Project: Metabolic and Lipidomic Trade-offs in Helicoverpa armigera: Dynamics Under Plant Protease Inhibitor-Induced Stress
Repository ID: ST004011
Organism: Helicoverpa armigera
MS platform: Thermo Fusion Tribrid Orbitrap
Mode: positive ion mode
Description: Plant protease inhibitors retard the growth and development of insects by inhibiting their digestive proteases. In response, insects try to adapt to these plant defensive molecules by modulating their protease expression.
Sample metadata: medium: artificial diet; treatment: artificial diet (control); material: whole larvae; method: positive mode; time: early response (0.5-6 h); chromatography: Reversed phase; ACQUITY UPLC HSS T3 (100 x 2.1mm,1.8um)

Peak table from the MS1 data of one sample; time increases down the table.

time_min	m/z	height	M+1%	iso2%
9.30	777.584	1.3e5	55	-
9.30	868.508	8.3e4	-	-
9.30	429.351	7.6e4	-	-
9.30	367.248	6.6e4	-	-
9.30	639.531	6.3e4	-	-
9.30	366.373	6.0e4	-	-
9.30	502.447	5.5e4	-	-
9.30	533.420	4.6e4	-	-
9.33	850.544	7.1e5	47	13
9.33	644.547	5.9e5	45	9
9.33	407.290	3.7e5	29	-
9.33	615.368	2.7e5	44	-
9.33	833.518	1.9e5	45	-
9.33	855.500	1.7e5	-	-
9.33	687.460	1.5e5	50	-
9.33	619.480	1.3e5	-	-
9.33	900.560	1.3e5	60	-
9.33	732.518	1.3e5	46	-
9.33	601.444	1.2e5	42	-
9.33	693.542	1.2e5	-	-
9.33	609.509	1.1e5	-	-
9.33	606.509	9.2e4	40	-
9.33	665.476	7.8e4	-	-
9.33	694.562	7.7e4	-	-
9.33	877.482	7.7e4	-	-
9.33	691.563	7.4e4	-	-
9.33	957.723	6.5e4	-	-
9.33	760.592	6.0e4	-	-
9.33	627.519	6.0e4	-	-
9.33	596.488	5.9e4	-	-
9.33	339.289	5.4e4	-	-
9.36	642.531	1.2e6	45	-
9.36	631.481	2.0e5	-	-
9.36	584.489	1.7e5	35	-
9.36	434.306	8.4e4	-	-
9.36	971.484	7.3e4	-	-
9.36	790.589	6.4e4	-	-
9.40	876.560	1.1e6	50	15
9.40	368.388	5.9e5	27	-
9.40	822.562	4.4e5	57	-
